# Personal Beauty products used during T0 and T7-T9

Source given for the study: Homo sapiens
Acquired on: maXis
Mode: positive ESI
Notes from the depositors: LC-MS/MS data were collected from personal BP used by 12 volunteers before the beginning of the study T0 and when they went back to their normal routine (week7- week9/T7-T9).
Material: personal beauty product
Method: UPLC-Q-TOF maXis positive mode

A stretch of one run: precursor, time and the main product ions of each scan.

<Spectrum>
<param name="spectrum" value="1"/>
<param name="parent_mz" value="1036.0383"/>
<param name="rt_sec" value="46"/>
<Mz>943.9791 115.0386 250.9182 531.5034 945.0042 866.2764 409.3231 954.9451 944.4445 396.8824</Mz>
<rel>100 53 33 22 17 14 14 11 7 3</rel>
</Spectrum>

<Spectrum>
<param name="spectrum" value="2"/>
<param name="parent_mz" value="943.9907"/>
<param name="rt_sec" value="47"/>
<Mz>943.9987 797.6312 820.2758 871.7083 770.7270 924.5718 854.8282 870.5407 749.6688 577.7968 675.2833 694.7004 800.5421 784.9204 459.7084 939.3616 846.9938 748.7819 812.1880 929.9170</Mz>
<rel>100 19 19 17 16 13 12 12 11 10 10 10 10 9 7 7 5 4 4 3</rel>
</Spectrum>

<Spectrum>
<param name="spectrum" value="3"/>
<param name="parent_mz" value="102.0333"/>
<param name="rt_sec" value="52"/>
<Mz>88.0231 97.0270 79.0172 100.0326 90.1029 86.1135 90.9882</Mz>
<rel>100 45 43 19 13 6 6</rel>
</Spectrum>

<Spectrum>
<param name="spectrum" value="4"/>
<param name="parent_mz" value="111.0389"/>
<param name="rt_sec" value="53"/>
<Mz>96.0088 88.0242 99.0127 94.9075 87.0041 105.8685 97.0263 100.0296 111.0398</Mz>
<rel>100 58 52 46 43 31 27 16 8</rel>
</Spectrum>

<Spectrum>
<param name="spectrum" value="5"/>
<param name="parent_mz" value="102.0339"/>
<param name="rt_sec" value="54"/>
<Mz>88.0237 97.0259 79.0160 84.9582 91.0261 88.0950 100.0276</Mz>
<rel>100 58 41 40 32 14 10</rel>
</Spectrum>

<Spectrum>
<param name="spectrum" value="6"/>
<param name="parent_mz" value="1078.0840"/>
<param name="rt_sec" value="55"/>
<Mz>157.0832 158.0903 852.9628 154.0976 1016.5656 453.0278 943.9836 924.0211 157.8016 747.6013 157.0483 1037.5515 927.7594 339.9405 863.3054 877.3926 944.9869 167.0329 774.1022</Mz>
<rel>100 23 18 16 15 15 12 11 11 10 9 9 9 9 8 7 7 6 5</rel>
</Spectrum>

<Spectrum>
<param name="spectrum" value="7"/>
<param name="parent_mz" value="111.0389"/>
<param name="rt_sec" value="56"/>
<Mz>99.0137 87.0013 88.0222</Mz>
<rel>100 40 39</rel>
</Spectrum>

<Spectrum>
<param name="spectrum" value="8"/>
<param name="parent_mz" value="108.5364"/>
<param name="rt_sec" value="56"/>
<Mz>98.5123 87.0053 96.5080 99.5152 96.0106 98.5735</Mz>
<rel>100 33 30 24 12 9</rel>
</Spectrum>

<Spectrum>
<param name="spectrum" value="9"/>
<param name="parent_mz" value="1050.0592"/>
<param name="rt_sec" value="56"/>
<Mz>129.0520 125.0324 789.9960 114.1044 130.0559 132.1132 898.5284 714.9392 714.6469 780.7756 995.6245 734.7688 944.0031 507.6013 924.0146 850.5721 673.0269 1021.0514 514.9147 314.1714 875.5031 140.8872</Mz>
<rel>100 53 46 44 44 44 37 34 33 33 31 29 25 25 19 19 18 18 17 16 14 10</rel>
</Spectrum>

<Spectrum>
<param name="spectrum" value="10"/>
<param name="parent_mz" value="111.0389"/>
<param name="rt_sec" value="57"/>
<Mz>87.0005 111.0418 99.0129 97.0301 96.0087</Mz>
<rel>100 97 88 76 67</rel>
</Spectrum>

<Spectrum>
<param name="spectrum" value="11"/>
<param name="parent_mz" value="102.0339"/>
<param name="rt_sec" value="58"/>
<Mz>88.5228 99.5298 88.0216 90.5374 97.0322 99.5014 88.7212 77.5455</Mz>
<rel>100 97 79 46 39 18 14 4</rel>
</Spectrum>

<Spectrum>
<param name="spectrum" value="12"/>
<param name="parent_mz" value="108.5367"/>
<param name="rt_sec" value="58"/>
<Mz>86.0047 87.0013 90.9454</Mz>
<rel>100 90 73</rel>
</Spectrum>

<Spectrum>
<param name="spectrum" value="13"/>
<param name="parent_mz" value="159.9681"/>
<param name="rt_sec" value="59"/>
<Mz>141.9571 97.9667 114.9471 154.9132 101.0003 118.9933 143.9693 90.9465</Mz>
<rel>100 42 40 37 36 34 33 30</rel>
</Spectrum>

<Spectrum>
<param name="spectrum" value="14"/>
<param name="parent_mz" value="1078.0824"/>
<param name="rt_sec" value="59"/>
<Mz>157.0846 158.0907 157.0460 683.0234 859.1349 622.5761 680.8431 496.9184 922.0228 154.0928 760.6111 536.8007 989.9195 80.9432 702.9249 724.7970 814.9155 341.2285 737.8608 944.5418 946.1432 1040.9235</Mz>
<rel>100 54 19 18 18 17 16 15 14 13 13 12 12 11 10 10 10 9 8 6 5 5</rel>
</Spectrum>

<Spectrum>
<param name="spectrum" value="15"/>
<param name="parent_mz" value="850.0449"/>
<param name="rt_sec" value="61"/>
<Mz>808.0090 808.9916 808.1376 186.9916 675.9755 362.9015 543.9540 245.9359 563.9604 713.6699 675.6705 718.6602 431.9533 804.2528 299.9321 806.9669 850.0566 693.9248 341.0594 655.9680 743.1998 828.9183</Mz>
<rel>100 37 35 34 33 33 30 29 27 27 26 25 22 22 21 21 21 21 20 19 18 18</rel>
</Spectrum>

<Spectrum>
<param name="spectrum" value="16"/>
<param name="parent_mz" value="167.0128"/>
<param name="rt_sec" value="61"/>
<Mz>151.0943 149.0771 97.9902 144.9991 139.0387 128.0145 98.9588 124.0842 148.9686 143.9978</Mz>
<rel>100 87 77 74 72 59 58 56 55 53</rel>
</Spectrum>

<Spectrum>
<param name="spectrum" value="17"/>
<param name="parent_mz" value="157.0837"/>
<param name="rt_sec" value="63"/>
<Mz>157.0824 124.5408 104.7851</Mz>
<rel>100 52 33</rel>
</Spectrum>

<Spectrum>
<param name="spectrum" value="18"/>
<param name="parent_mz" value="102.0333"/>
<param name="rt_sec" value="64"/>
<Mz>88.0220 97.0302 79.0226</Mz>
<rel>100 56 26</rel>
</Spectrum>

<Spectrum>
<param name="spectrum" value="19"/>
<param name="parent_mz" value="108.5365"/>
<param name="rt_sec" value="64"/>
<Mz>88.0223 90.9465 98.8817 98.0118 99.9501</Mz>
<rel>100 70 57 43 27</rel>
</Spectrum>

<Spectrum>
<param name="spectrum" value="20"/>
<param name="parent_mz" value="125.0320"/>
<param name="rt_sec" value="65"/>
<Mz>125.0340 107.0686 95.0490 97.0068</Mz>
<rel>100 56 55 49</rel>
</Spectrum>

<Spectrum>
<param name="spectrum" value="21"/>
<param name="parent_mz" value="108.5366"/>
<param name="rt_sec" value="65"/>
<Mz>98.5112 97.5117 96.0069 86.9995 106.5201</Mz>
<rel>100 60 48 42 18</rel>
</Spectrum>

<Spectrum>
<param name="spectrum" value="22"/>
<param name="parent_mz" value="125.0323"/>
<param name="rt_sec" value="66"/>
<Mz>101.0203 88.9311 106.9883 107.0686 125.0334</Mz>
<rel>100 79 79 67 67</rel>
</Spectrum>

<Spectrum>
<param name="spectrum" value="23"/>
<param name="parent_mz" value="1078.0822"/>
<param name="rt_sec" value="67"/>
<Mz>157.0838 158.0880 159.0603 727.7434 961.9790 185.0719 259.9537 363.1857 911.2609 1017.4855 917.5610 858.8141 797.9118 157.8566 1051.9519 1039.9485 157.1979 1044.2545 890.8052</Mz>
<rel>100 14 9 9 7 7 7 6 5 5 4 4 4 4 3 3 3 3 2</rel>
</Spectrum>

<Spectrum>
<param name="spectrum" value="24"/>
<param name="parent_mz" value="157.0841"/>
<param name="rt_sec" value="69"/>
<Mz>157.0863 123.8784 147.0242 95.0838</Mz>
<rel>100 52 44 34</rel>
</Spectrum>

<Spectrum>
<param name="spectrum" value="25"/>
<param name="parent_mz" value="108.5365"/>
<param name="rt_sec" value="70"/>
<Mz>87.0013 96.0099 90.9484</Mz>
<rel>100 94 54</rel>
</Spectrum>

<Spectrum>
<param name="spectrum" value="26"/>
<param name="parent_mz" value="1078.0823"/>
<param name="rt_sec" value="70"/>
<Mz>157.0839 154.0979 158.0891 157.1182 158.1091 122.9575 125.0317 943.9959 158.0491 159.1481 159.9668 943.9857 157.0435 383.8153 159.0629 1053.9392 464.7690 155.0394 553.7487 1072.9532 718.6073 992.8427</Mz>
<rel>100 32 31 18 16 14 13 13 12 12 12 12 12 12 12 11 11 10 10 9 9 8</rel>
</Spectrum>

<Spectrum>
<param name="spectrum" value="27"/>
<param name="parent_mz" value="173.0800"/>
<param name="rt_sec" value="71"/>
<Mz>173.0782 157.0933 84.9589 131.9994 144.9657 138.9591</Mz>
<rel>100 66 54 44 42 31</rel>
</Spectrum>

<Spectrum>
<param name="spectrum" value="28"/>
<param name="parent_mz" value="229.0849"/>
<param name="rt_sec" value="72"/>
<Mz>151.0401 159.9641 95.0489 163.9462 204.9711 183.1351 212.1682 112.0771 139.1184 141.1753 210.1547 196.9507 95.0818 118.9422 152.0366 105.0335 194.9970 149.0559 182.0686</Mz>
<rel>100 57 52 52 43 41 38 37 37 37 37 35 32 32 31 28 26 25 14</rel>
</Spectrum>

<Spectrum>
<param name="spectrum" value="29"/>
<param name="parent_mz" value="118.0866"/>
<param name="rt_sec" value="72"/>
<Mz>118.0870 103.8876</Mz>
<rel>100 47</rel>
</Spectrum>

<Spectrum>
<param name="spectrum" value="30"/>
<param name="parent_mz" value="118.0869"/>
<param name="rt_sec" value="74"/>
<Mz>118.0867 99.9480</Mz>
<rel>100 27</rel>
</Spectrum>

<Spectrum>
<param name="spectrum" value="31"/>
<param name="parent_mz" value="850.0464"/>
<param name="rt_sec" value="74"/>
<Mz>807.9955 808.9851 850.0349 160.9688 319.0635 650.9567 509.0848 277.9506 236.9624 695.9825 245.9482 810.0107 552.0229 267.9924 655.9684 431.9487 670.3939 437.9479 467.7302 436.9334 259.9278 226.9983</Mz>
<rel>100 38 37 35 35 27 26 25 24 24 23 22 22 21 20 20 18 17 17 17 17 15</rel>
</Spectrum>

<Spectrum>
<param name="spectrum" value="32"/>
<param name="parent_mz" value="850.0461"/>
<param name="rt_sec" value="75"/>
<Mz>807.9938 543.9536 850.0433 562.9453 765.0684 411.9408 227.9277 761.8331 619.7164 478.7144 643.1843 649.9833 359.9382 472.9513 795.0663 320.7703 675.9438 243.9352 432.9699 140.0790 809.0067 846.9291</Mz>
<rel>100 36 31 29 25 25 23 22 22 21 20 19 19 18 17 17 17 16 16 15 15 15</rel>
</Spectrum>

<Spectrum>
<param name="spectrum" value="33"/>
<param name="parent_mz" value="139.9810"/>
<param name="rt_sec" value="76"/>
<Mz>139.9792 120.9813 116.9806 121.9739 102.9696 116.9591</Mz>
<rel>100 59 43 41 36 26</rel>
</Spectrum>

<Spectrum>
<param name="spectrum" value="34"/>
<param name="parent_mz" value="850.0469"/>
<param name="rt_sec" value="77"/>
<Mz>808.0006 850.0353 451.9619 251.9516 740.4810 583.9720 337.9383 321.2048 461.9953 471.9574 398.9159 676.0420 267.9924 809.0019 543.9535 430.8380 450.8933 622.7191 768.0020 677.1382 705.0547 675.9831</Mz>
<rel>100 73 45 42 38 34 33 33 33 33 32 31 29 29 28 24 22 22 21 21 21 20</rel>
</Spectrum>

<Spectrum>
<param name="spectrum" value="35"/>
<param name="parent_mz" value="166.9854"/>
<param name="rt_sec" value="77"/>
<Mz>130.9643 151.0967 164.0683 131.9536 139.9755 141.9487 95.0876 109.0087 156.1725 148.9733</Mz>
<rel>100 54 50 46 46 46 39 33 31 30</rel>
</Spectrum>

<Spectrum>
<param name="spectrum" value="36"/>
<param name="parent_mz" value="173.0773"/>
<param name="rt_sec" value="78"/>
<Mz>173.0766 169.9747 155.9689 130.0808 103.0725</Mz>
<rel>100 38 33 32 4</rel>
</Spectrum>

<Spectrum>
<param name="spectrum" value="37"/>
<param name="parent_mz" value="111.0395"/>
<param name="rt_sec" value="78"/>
<Mz>99.0111 97.0008 83.0638 109.0357 88.0222</Mz>
<rel>100 48 46 40 38</rel>
</Spectrum>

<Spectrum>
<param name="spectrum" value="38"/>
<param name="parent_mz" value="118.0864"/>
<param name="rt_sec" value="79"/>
<Mz>118.0846 100.0455</Mz>
<rel>100 46</rel>
</Spectrum>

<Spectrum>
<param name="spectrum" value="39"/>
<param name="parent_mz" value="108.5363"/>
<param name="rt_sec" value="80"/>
<Mz>98.5117 97.5106 100.2982 99.5153</Mz>
<rel>100 20 7 6</rel>
</Spectrum>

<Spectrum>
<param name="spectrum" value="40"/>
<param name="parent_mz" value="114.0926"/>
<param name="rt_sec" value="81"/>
<Mz>114.0897 113.0663 114.1533</Mz>
<rel>100 34 18</rel>
</Spectrum>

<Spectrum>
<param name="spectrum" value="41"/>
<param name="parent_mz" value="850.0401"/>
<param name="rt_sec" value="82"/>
<Mz>808.0016 850.0414 543.9911 395.0624 563.9746 768.0359 246.9221 439.9977 619.2717 770.9310 809.0109 675.9703 523.9904 583.9966 327.8879 435.0079 717.3605 503.9447 543.9587 320.9237 564.8909 747.8680</Mz>
<rel>100 57 37 33 27 27 26 24 24 24 24 23 23 23 22 22 22 20 20 18 18 18</rel>
</Spectrum>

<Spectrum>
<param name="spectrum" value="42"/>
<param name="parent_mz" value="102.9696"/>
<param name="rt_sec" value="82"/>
<Mz>79.0195 97.0322 88.0223 84.9607</Mz>
<rel>100 47 33 29</rel>
</Spectrum>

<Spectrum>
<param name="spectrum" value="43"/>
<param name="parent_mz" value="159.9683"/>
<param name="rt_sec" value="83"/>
<Mz>113.9687 131.9731 143.9979 113.9835 97.9686 150.9600</Mz>
<rel>100 72 72 61 58 48</rel>
</Spectrum>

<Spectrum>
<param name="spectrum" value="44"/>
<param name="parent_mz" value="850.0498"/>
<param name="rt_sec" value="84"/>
<Mz>808.0001 850.0464 847.9429 248.9129 250.9054 310.9700 748.6840 394.9400 654.8690 236.9597 125.0361 466.8713 701.8184 338.9409 247.9353 713.9411 676.0377 403.7633 614.7388 245.9329 507.5303 583.3340</Mz>
<rel>100 77 50 42 42 37 37 36 35 35 32 32 32 30 29 29 27 27 27 26 26 26</rel>
</Spectrum>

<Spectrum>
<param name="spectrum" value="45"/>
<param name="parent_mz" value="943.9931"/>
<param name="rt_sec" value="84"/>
<Mz>943.9920 340.3146 609.1961 795.0166 821.9274 86.8641 852.4755 607.9799 785.6889 450.6953 471.2110 509.1705 581.3908 939.5074 796.3120 809.0350 632.8359 923.9489 941.9708 782.0099 883.0314 924.1241</Mz>
<rel>100 10 9 8 7 7 7 7 7 6 6 6 6 5 5 5 5 5 5 4 4 4</rel>
</Spectrum>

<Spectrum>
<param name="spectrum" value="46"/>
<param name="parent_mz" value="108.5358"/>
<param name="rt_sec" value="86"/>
<Mz>87.0013 105.0152 90.9446 86.0065</Mz>
<rel>100 98 97 79</rel>
</Spectrum>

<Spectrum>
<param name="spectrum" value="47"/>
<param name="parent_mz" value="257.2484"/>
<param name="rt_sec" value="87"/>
<Mz>112.0813 246.9221 89.0567 113.1276 220.9117 215.9318 151.0210 239.1465 77.1050 142.9905 208.1767 89.8671</Mz>
<rel>100 71 55 55 51 48 42 41 37 31 28 19</rel>
</Spectrum>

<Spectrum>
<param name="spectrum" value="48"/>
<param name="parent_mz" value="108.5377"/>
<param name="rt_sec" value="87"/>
<Mz>98.5133 87.0013 96.0107 90.7134</Mz>
<rel>100 50 41 10</rel>
</Spectrum>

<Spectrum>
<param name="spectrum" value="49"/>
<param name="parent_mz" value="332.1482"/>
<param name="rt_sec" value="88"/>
<Mz>149.0595 179.1724 173.1305 193.0862 202.0469 209.9645 317.2907 239.2387 258.9065</Mz>
<rel>100 53 42 42 41 40 37 35 34</rel>
</Spectrum>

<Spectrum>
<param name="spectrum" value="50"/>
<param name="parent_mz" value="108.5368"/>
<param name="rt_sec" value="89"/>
<Mz>98.5119 96.0146</Mz>
<rel>100 35</rel>
</Spectrum>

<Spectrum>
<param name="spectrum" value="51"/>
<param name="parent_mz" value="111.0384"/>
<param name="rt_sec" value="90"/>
<Mz>99.0141 87.0013 103.9565 102.9717</Mz>
<rel>100 58 22 8</rel>
</Spectrum>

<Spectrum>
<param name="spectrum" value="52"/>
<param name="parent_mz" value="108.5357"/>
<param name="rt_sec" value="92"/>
<Mz>97.9921 89.9633 87.0031 96.0087</Mz>
<rel>100 88 73 34</rel>
</Spectrum>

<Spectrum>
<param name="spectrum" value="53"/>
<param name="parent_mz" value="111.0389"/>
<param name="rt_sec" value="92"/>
<Mz>79.0142 97.0277 88.0243 99.0136 87.0022 102.0318 97.0675</Mz>
<rel>100 94 87 79 40 35 10</rel>
</Spectrum>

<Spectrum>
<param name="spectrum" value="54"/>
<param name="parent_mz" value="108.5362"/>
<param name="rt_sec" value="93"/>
<Mz>98.5113 90.9465 87.0199</Mz>
<rel>100 86 34</rel>
</Spectrum>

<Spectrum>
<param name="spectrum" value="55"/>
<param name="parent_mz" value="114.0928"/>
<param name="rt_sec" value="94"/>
<Mz>114.0941 83.0367 88.0242</Mz>
<rel>100 59 40</rel>
</Spectrum>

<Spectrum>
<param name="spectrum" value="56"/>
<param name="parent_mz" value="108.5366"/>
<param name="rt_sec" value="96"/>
<Mz>98.5109 87.0032 97.5157</Mz>
<rel>100 34 33</rel>
</Spectrum>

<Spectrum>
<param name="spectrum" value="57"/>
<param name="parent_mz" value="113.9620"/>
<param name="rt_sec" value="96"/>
<Mz>114.0913 113.0707 113.0221 113.9603</Mz>
<rel>100 18 16 13</rel>
</Spectrum>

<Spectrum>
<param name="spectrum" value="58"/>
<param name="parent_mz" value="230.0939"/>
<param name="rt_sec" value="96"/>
<Mz>151.0382 212.0990 105.0335 152.0515 208.9578 162.0099 201.7732 167.9594 204.0215 96.0848 105.0968</Mz>
<rel>100 39 33 32 31 26 26 24 22 18 5</rel>
</Spectrum>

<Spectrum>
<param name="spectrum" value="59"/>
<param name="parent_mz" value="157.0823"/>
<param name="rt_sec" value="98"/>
<Mz>157.0826 139.0763 113.0368 127.1523 131.9788</Mz>
<rel>100 42 36 34 23</rel>
</Spectrum>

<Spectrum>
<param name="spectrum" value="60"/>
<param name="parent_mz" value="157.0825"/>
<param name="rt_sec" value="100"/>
<Mz>157.0810 115.9874 97.0636 151.0162 102.9718 134.9761 125.0050</Mz>
<rel>100 38 36 33 27 27 24</rel>
</Spectrum>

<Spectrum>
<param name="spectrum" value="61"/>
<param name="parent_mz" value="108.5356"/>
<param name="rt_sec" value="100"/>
<Mz>98.5116 87.0042 98.3605 97.5188 91.3356</Mz>
<rel>100 42 38 33 11</rel>
</Spectrum>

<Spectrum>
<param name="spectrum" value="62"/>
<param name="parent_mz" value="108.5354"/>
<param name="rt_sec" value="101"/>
<Mz>98.5098 86.0103 87.0050 89.5076 97.5106 91.1590 81.8454</Mz>
<rel>100 62 47 39 39 24 5</rel>
</Spectrum>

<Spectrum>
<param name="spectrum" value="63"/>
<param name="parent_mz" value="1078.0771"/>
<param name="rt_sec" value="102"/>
<Mz>157.0826 943.9797 922.0228 980.9767 322.9213 588.2900 158.0836 154.0904 159.0604 956.1797 1067.0421 962.7131 989.9633 681.7407 759.7670 860.9363 600.4938 790.9919 944.0286 994.9985 877.2286</Mz>
<rel>100 32 16 16 15 14 13 12 11 11 10 9 9 9 9 9 8 7 7 7 6</rel>
</Spectrum>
